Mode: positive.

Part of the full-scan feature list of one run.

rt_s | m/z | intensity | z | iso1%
255 | 449.098 | 7.1e1 | - | -
255 | 177.054 | 5.1e1 | - | -
256 | 251.090 | 5.1e1 | - | -
256 | 186.966 | 1.2e2 | - | -
256 | 139.986 | 6.9e1 | - | -
256 | 182.962 | 5.4e1 | - | -
259 | 741.220 | 1.5e2 | 1 | 37
259 | 182.962 | 6.2e1 | - | -
260 | 520.326 | 3.7e1 | - | -
261 | 149.932 | 5.8e1 | - | -
262 | 297.076 | 3.7e1 | - | -
263 | 178.988 | 5.9e1 | - | -
264 | 223.104 | 1.2e2 | - | -
264 | 140.992 | 1.0e2 | - | -
264 | 333.089 | 8.3e1 | - | -
264 | 130.968 | 5.7e1 | - | -
264 | 382.845 | 4.3e1 | - | -
264 | 322.988 | 4.3e1 | - | -
264 | 405.126 | 3.9e1 | - | -
264 | 815.339 | 3.6e1 | - | -
265 | 233.088 | 1.5e2 | - | -
265 | 178.085 | 4.4e1 | - | -
265 | 382.838 | 4.1e1 | - | -
265 | 142.989 | 5.3e1 | - | -
267 | 177.050 | 4.2e1 | - | -
269 | 741.221 | 9.7e1 | - | -
269 | 440.109 | 6.7e1 | - | -
269 | 225.146 | 1.3e2 | - | -
269 | 189.126 | 9.7e1 | - | -
269 | 489.127 | 7.5e1 | - | -
269 | 165.126 | 5.7e1 | - | -
269 | 281.062 | 5.6e1 | - | -
269 | 491.114 | 4.6e1 | - | -
269 | 297.075 | 4.1e1 | - | -
270 | 145.954 | 1.1e2 | - | -
270 | 182.960 | 6.1e1 | - | -
270 | 138.978 | 1.3e2 | - | -
271 | 147.933 | 7.5e1 | - | -
271 | 133.975 | 4.8e1 | - | -
271 | 128.951 | 5.4e1 | - | -
271 | 130.965 | 4.6e1 | - | -
272 | 381.101 | 8.9e1 | - | -
272 | 177.054 | 4.7e1 | - | -
272 | 959.267 | 1.4e2 | - | -
272 | 342.208 | 1.3e2 | - | -
272 | 363.139 | 1.2e2 | - | -
272 | 1213.249 | 1.2e2 | - | -
272 | 717.136 | 1.0e2 | 1 | 41
272 | 163.132 | 1.0e2 | - | -
272 | 528.053 | 9.7e1 | - | -
272 | 1067.190 | 8.5e1 | - | -
272 | 961.266 | 7.9e1 | - | -
272 | 683.091 | 7.7e1 | 1 | 37
272 | 674.112 | 7.3e1 | - | -
272 | 1069.198 | 5.7e1 | - | -
272 | 635.089 | 5.3e1 | - | -
272 | 356.223 | 5.0e1 | - | -
272 | 1064.188 | 3.7e1 | - | -
272 | 331.191 | 3.5e1 | - | -
273 | 681.099 | 1.3e2 | - | -
273 | 287.055 | 8.4e1 | - | -
273 | 573.076 | 8.3e1 | - | -
273 | 694.125 | 8.1e1 | - | -
273 | 140.993 | 8.1e1 | - | -
273 | 632.080 | 7.9e1 | - | -
273 | 572.090 | 5.8e1 | - | -
273 | 601.153 | 5.1e1 | - | -
273 | 182.962 | 5.8e1 | - | -
275 | 186.968 | 1.2e2 | - | -
276 | 503.187 | 9.3e1 | - | -
276 | 451.106 | 3.8e1 | - | -
276 | 520.186 | 3.8e1 | - | -
277 | 178.992 | 4.1e1 | - | -
278 | 219.099 | 1.3e2 | - | -
279 | 140.951 | 9.3e1 | - | -
279 | 603.210 | 3.6e1 | - | -
279 | 783.307 | 1.1e2 | 1 | 55
280 | 397.154 | 3.9e1 | - | -
281 | 178.988 | 4.9e1 | - | -
281 | 125.965 | 6.7e1 | - | -
281 | 130.064 | 5.2e1 | - | -
281 | 130.966 | 3.9e1 | - | -
282 | 306.094 | 4.7e1 | - | -
283 | 397.159 | 4.8e1 | 1 | 29
283 | 305.973 | 4.6e1 | - | -
284 | 125.964 | 6.1e1 | - | -
284 | 343.117 | 3.8e1 | - | -
284 | 373.122 | 7.0e1 | - | -
285 | 563.065 | 1.0e2 | - | -
285 | 565.066 | 6.4e1 | - | -
285 | 489.133 | 5.3e1 | - | -
285 | 609.074 | 3.5e1 | - | -
285 | 325.104 | 5.7e1 | - | -
285 | 347.123 | 5.0e1 | - | -
285 | 356.121 | 4.5e1 | - | -
286 | 707.101 | 3.6e1 | - | -
287 | 405.065 | 8.0e1 | - | -
287 | 407.062 | 3.7e1 | - | -
287 | 451.106 | 6.5e1 | - | -
287 | 119.958 | 3.7e1 | - | -
288 | 337.102 | 3.6e1 | - | -
289 | 759.154 | 1.1e2 | - | -
289 | 465.049 | 1.5e2 | - | -
289 | 715.019 | 1.4e2 | 1 | 30
289 | 431.110 | 1.4e2 | - | -
289 | 1145.204 | 1.2e2 | - | -
289 | 208.689 | 1.1e2 | - | -
289 | 905.130 | 8.9e1 | - | -
289 | 176.041 | 8.1e1 | - | -
289 | 177.054 | 6.2e1 | - | -
289 | 861.017 | 6.0e1 | - | -
289 | 335.055 | 5.9e1 | - | -
289 | 471.126 | 5.8e1 | - | -
289 | 467.042 | 4.8e1 | - | -
289 | 812.117 | 4.7e1 | - | -
290 | 698.184 | 1.5e2 | - | -
290 | 789.111 | 1.4e2 | - | -
290 | 517.128 | 1.2e2 | - | -
290 | 663.118 | 1.1e2 | - | -
290 | 1073.168 | 9.4e1 | - | -
290 | 1201.088 | 9.0e1 | 1 | 72
290 | 208.286 | 8.6e1 | - | -
290 | 665.128 | 8.4e1 | - | -
290 | 687.166 | 7.5e1 | - | -
290 | 701.140 | 6.5e1 | - | -
290 | 699.201 | 6.4e1 | - | -
290 | 147.044 | 6.2e1 | - | -
290 | 1106.150 | 6.2e1 | - | -
290 | 750.096 | 4.7e1 | - | -
290 | 400.016 | 4.7e1 | - | -
290 | 1547.126 | 4.5e1 | - | -
290 | 700.625 | 4.3e1 | - | -
290 | 416.990 | 3.8e1 | - | -
290 | 1049.678 | 3.6e1 | 2 | 114
290 | 621.070 | 1.5e2 | 1 | 34
290 | 633.104 | 1.4e2 | - | -
290 | 357.076 | 1.4e2 | - | -
290 | 680.153 | 1.2e2 | - | -
290 | 1059.151 | 1.1e2 | - | -
290 | 383.107 | 1.1e2 | - | -
290 | 809.058 | 1.0e2 | - | -
290 | 619.067 | 8.6e1 | - | -
290 | 664.122 | 8.1e1 | - | -
290 | 1062.135 | 8.1e1 | - | -
290 | 149.932 | 7.3e1 | - | -
290 | 331.116 | 6.8e1 | - | -
290 | 305.028 | 6.8e1 | - | -
290 | 1131.101 | 6.8e1 | - | -
290 | 223.061 | 6.6e1 | - | -
290 | 1203.055 | 6.4e1 | - | -
290 | 369.013 | 6.0e1 | - | -
290 | 447.084 | 5.3e1 | - | -
290 | 1472.154 | 5.0e1 | - | -
290 | 1204.075 | 4.5e1 | - | -
290 | 1199.066 | 4.2e1 | - | -
290 | 809.314 | 4.1e1 | - | -
291 | 398.018 | 1.2e2 | - | -
291 | 315.131 | 1.1e2 | - | -
291 | 707.109 | 1.0e2 | - | -
291 | 601.047 | 1.0e2 | 1 | 44
291 | 477.030 | 9.3e1 | 1 | 32
291 | 815.152 | 9.1e1 | - | -
291 | 415.011 | 8.8e1 | - | -
291 | 1473.164 | 8.6e1 | 1 | 71
291 | 327.067 | 8.5e1 | - | -
291 | 1083.157 | 7.8e1 | - | -
291 | 817.142 | 6.7e1 | - | -
291 | 326.055 | 5.3e1 | - | -
291 | 177.050 | 5.0e1 | - | -
291 | 357.007 | 4.3e1 | - | -
291 | 351.007 | 3.9e1 | - | -
291 | 392.038 | 1.1e2 | - | -
291 | 350.112 | 1.1e2 | - | -
291 | 996.996 | 4.4e1 | - | -
291 | 443.006 | 3.9e1 | - | -
292 | 187.978 | 5.0e1 | - | -
292 | 412.004 | 4.7e1 | - | -
292 | 251.180 | 4.3e1 | - | -
292 | 350.010 | 3.6e1 | - | -
292 | 185.972 | 3.6e1 | - | -
292 | 365.167 | 1.4e2 | - | -
292 | 389.133 | 1.3e2 | - | -
292 | 469.176 | 1.2e2 | 1 | 26
292 | 384.183 | 1.2e2 | - | -
292 | 423.073 | 6.6e1 | - | -
292 | 405.108 | 5.2e1 | - | -
292 | 231.049 | 4.3e1 | - | -
292 | 169.975 | 3.7e1 | - | -
293 | 233.970 | 1.3e2 | - | -
293 | 141.960 | 7.9e1 | - | -
294 | 183.193 | 9.4e1 | - | -
294 | 186.976 | 4.4e1 | - | -
294 | 658.904 | 4.2e1 | - | -
294 | 1133.080 | 1.3e2 | - | -
294 | 704.151 | 1.3e2 | - | -
294 | 771.072 | 1.2e2 | - | -
294 | 705.135 | 1.2e2 | - | -
294 | 869.194 | 9.3e1 | 1 | 46
294 | 1135.086 | 8.6e1 | - | -
294 | 372.124 | 7.4e1 | - | -
294 | 791.008 | 5.6e1 | - | -
294 | 728.082 | 5.3e1 | - | -
294 | 654.937 | 5.3e1 | - | -
294 | 1137.076 | 4.3e1 | - | -
294 | 753.071 | 4.2e1 | - | -
295 | 743.077 | 1.5e2 | - | -
295 | 862.973 | 1.4e2 | - | -
295 | 864.963 | 1.3e2 | 1 | 50
295 | 861.981 | 1.3e2 | - | -
295 | 863.964 | 1.2e2 | - | -
295 | 749.090 | 1.1e2 | - | -
295 | 226.076 | 1.1e2 | - | -
295 | 1131.088 | 1.0e2 | - | -
295 | 323.062 | 9.8e1 | - | -
295 | 468.961 | 9.3e1 | - | -
295 | 773.064 | 8.5e1 | - | -
295 | 933.166 | 7.7e1 | - | -
295 | 1130.089 | 7.5e1 | - | -
295 | 751.079 | 7.0e1 | - | -
295 | 305.025 | 7.0e1 | - | -
295 | 932.171 | 6.7e1 | - | -
295 | 465.959 | 6.1e1 | - | -
295 | 724.064 | 5.9e1 | - | -
295 | 681.151 | 5.5e1 | - | -
295 | 356.063 | 5.1e1 | - | -
295 | 805.053 | 5.0e1 | - | -
295 | 1074.152 | 4.8e1 | - | -
295 | 434.081 | 4.1e1 | - | -
295 | 860.992 | 1.4e2 | - | -
295 | 691.192 | 1.3e2 | 1 | 57
295 | 431.025 | 1.2e2 | 1 | 45
295 | 795.015 | 5.8e1 | - | -
295 | 347.091 | 5.4e1 | - | -
295 | 524.019 | 4.6e1 | - | -
295 | 486.968 | 4.3e1 | - | -
295 | 785.058 | 4.0e1 | - | -
295 | 755.070 | 3.9e1 | - | -
296 | 440.027 | 1.1e2 | - | -
297 | 180.031 | 4.1e1 | - | -
298 | 141.958 | 1.0e2 | - | -
298 | 615.118 | 7.7e1 | - | -
298 | 903.166 | 4.3e1 | - | -
298 | 142.990 | 3.7e1 | - | -
300 | 139.988 | 6.1e1 | - | -
301 | 355.115 | 1.1e2 | - | -
301 | 191.032 | 5.7e1 | - | -
302 | 355.111 | 9.2e1 | - | -
302 | 563.067 | 7.5e1 | - | -
302 | 565.063 | 3.9e1 | - | -
302 | 133.975 | 5.0e1 | - | -
302 | 177.053 | 5.0e1 | - | -
302 | 297.081 | 3.8e1 | - | -
303 | 617.116 | 7.5e1 | - | -
304 | 615.120 | 1.4e2 | - | -
304 | 408.989 | 9.3e1 | - | -
304 | 335.057 | 8.3e1 | - | -
304 | 147.933 | 7.0e1 | - | -
304 | 231.048 | 4.4e1 | - | -
304 | 186.969 | 9.5e1 | - | -
304 | 612.109 | 4.6e1 | - | -
305 | 128.951 | 4.6e1 | - | -
305 | 142.988 | 4.0e1 | - | -
305 | 317.151 | 3.9e1 | - | -
306 | 350.112 | 9.0e1 | - | -
306 | 423.199 | 3.8e1 | - | -
306 | 160.043 | 3.8e1 | - | -
307 | 158.961 | 1.3e2 | 1 | 13
307 | 178.987 | 4.4e1 | - | -
307 | 140.994 | 9.0e1 | - | -
307 | 130.967 | 3.8e1 | - | -
307 | 297.076 | 3.5e1 | - | -
308 | 182.962 | 6.1e1 | - | -
309 | 142.992 | 4.1e1 | - | -
309 | 651.261 | 1.1e2 | 1 | 41
309 | 209.151 | 4.2e1 | - | -
310 | 114.960 | 4.8e1 | - | -
310 | 500.195 | 4.4e1 | - | -
311 | 292.010 | 9.0e1 | - | -
311 | 105.033 | 4.4e1 | - | -
311 | 142.987 | 3.8e1 | - | -
311 | 539.229 | 5.3e1 | - | -
311 | 297.080 | 3.9e1 | - | -
312 | 305.989 | 9.9e1 | - | -
313 | 147.933 | 7.4e1 | - | -
313 | 617.259 | 5.7e1 | - | -
313 | 538.010 | 3.9e1 | - | -
314 | 222.094 | 1.5e2 | - | -
314 | 186.967 | 9.5e1 | - | -
314 | 384.148 | 7.1e1 | - | -
314 | 437.060 | 6.3e1 | - | -
314 | 204.087 | 6.1e1 | - | -
314 | 442.067 | 5.6e1 | - | -
314 | 188.108 | 5.0e1 | - | -
314 | 220.081 | 3.9e1 | - | -
314 | 512.168 | 3.9e1 | - | -
314 | 747.318 | 1.3e2 | 1 | 38
315 | 481.188 | 7.8e1 | - | -
315 | 501.141 | 3.5e1 | - | -
316 | 537.108 | 1.4e2 | - | -
316 | 487.116 | 1.0e2 | 1 | 44
316 | 799.300 | 9.0e1 | 1 | 55
316 | 335.055 | 8.1e1 | 1 | 28
316 | 142.990 | 5.0e1 | - | -
316 | 317.047 | 4.5e1 | - | -
316 | 783.305 | 1.3e2 | 1 | 43
316 | 133.102 | 5.3e1 | - | -
316 | 539.106 | 5.1e1 | - | -
317 | 191.141 | 1.2e2 | 1 | 10
317 | 149.024 | 4.1e1 | - | -
317 | 427.049 | 1.0e2 | - | -
317 | 823.343 | 5.8e1 | 1 | 84
317 | 178.987 | 4.6e1 | - | -
317 | 700.267 | 4.2e1 | - | -
318 | 839.335 | 9.8e1 | 1 | 53
318 | 140.995 | 8.2e1 | - | -
319 | 141.958 | 1.0e2 | - | -
319 | 140.953 | 8.7e1 | - | -
319 | 463.178 | 3.7e1 | - | -
320 | 130.967 | 4.0e1 | - | -
320 | 114.955 | 3.5e1 | - | -
321 | 186.952 | 5.1e1 | - | -
322 | 101.966 | 7.8e1 | - | -
322 | 125.965 | 7.0e1 | - | -
322 | 133.976 | 5.5e1 | - | -
322 | 142.990 | 5.5e1 | - | -
323 | 615.130 | 1.0e2 | - | -
323 | 592.176 | 4.3e1 | - | -
324 | 617.116 | 4.2e1 | - | -
324 | 297.082 | 3.6e1 | - | -
325 | 177.053 | 5.5e1 | - | -
325 | 662.276 | 3.9e1 | - | -
326 | 149.023 | 3.7e1 | - | -
328 | 207.138 | 6.8e1 | - | -
329 | 139.987 | 6.7e1 | - | -
329 | 871.322 | 6.1e1 | 1 | 49
329 | 432.101 | 4.7e1 | - | -
330 | 239.126 | 5.1e1 | - | -
331 | 130.965 | 3.6e1 | - | -
332 | 145.954 | 1.1e2 | - | -
332 | 457.204 | 8.3e1 | 1 | 33
332 | 133.975 | 5.6e1 | - | -
333 | 139.984 | 6.4e1 | - | -
333 | 147.934 | 7.8e1 | - | -
335 | 633.257 | 8.5e1 | - | -
336 | 141.984 | 3.5e1 | - | -
338 | 601.263 | 1.3e2 | - | -
338 | 207.158 | 8.8e1 | - | -
339 | 551.120 | 7.4e1 | - | -
339 | 229.138 | 5.9e1 | - | -
339 | 373.046 | 4.3e1 | - | -
340 | 142.987 | 4.0e1 | - | -
340 | 621.286 | 9.4e1 | - | -
340 | 482.220 | 5.5e1 | - | -
340 | 633.253 | 3.7e1 | - | -
340 | 114.962 | 3.6e1 | - | -
341 | 697.271 | 1.2e2 | 1 | 37
341 | 178.990 | 5.3e1 | - | -
341 | 527.212 | 4.3e1 | - | -
342 | 457.199 | 7.5e1 | 1 | 35
342 | 457.205 | 7.9e1 | 1 | 34
343 | 809.321 | 1.2e2 | 1 | 58
345 | 114.958 | 3.9e1 | - | -
346 | 142.992 | 4.6e1 | - | -
346 | 119.959 | 3.5e1 | - | -
347 | 191.143 | 9.5e1 | - | -
347 | 439.193 | 9.2e1 | - | -
347 | 186.981 | 7.1e1 | - | -
348 | 335.057 | 3.7e1 | - | -
348 | 171.148 | 5.9e1 | - | -
348 | 100.959 | 3.8e1 | - | -
349 | 192.050 | 7.1e1 | - | -
350 | 241.197 | 7.7e1 | - | -
351 | 139.988 | 7.1e1 | - | -
351 | 147.934 | 8.2e1 | - | -
351 | 679.260 | 5.9e1 | 1 | 43
351 | 114.959 | 5.2e1 | - | -
351 | 128.952 | 4.1e1 | - | -
352 | 297.078 | 3.5e1 | - | -
353 | 140.993 | 9.4e1 | - | -
353 | 408.994 | 4.0e1 | - | -
354 | 140.952 | 1.0e2 | - | -
354 | 513.054 | 9.7e1 | - | -
354 | 515.037 | 4.8e1 | - | -
354 | 737.082 | 8.2e1 | 1 | 32
355 | 547.139 | 1.2e2 | 1 | 30
355 | 591.276 | 8.8e1 | - | -
355 | 681.168 | 4.5e1 | 1 | 50
355 | 177.052 | 4.4e1 | - | -
355 | 667.262 | 1.1e2 | 1 | 29
355 | 512.201 | 6.7e1 | 1 | 39
355 | 649.252 | 3.8e1 | - | -
356 | 573.270 | 1.3e2 | 1 | 40
356 | 619.275 | 9.4e1 | 1 | 46
356 | 591.280 | 9.1e1 | - | -
356 | 617.259 | 8.6e1 | - | -
356 | 543.207 | 3.9e1 | - | -
357 | 631.276 | 1.0e2 | - | -
358 | 218.101 | 1.5e2 | - | -
358 | 456.082 | 1.4e2 | 1 | 26
358 | 488.129 | 1.2e2 | - | -
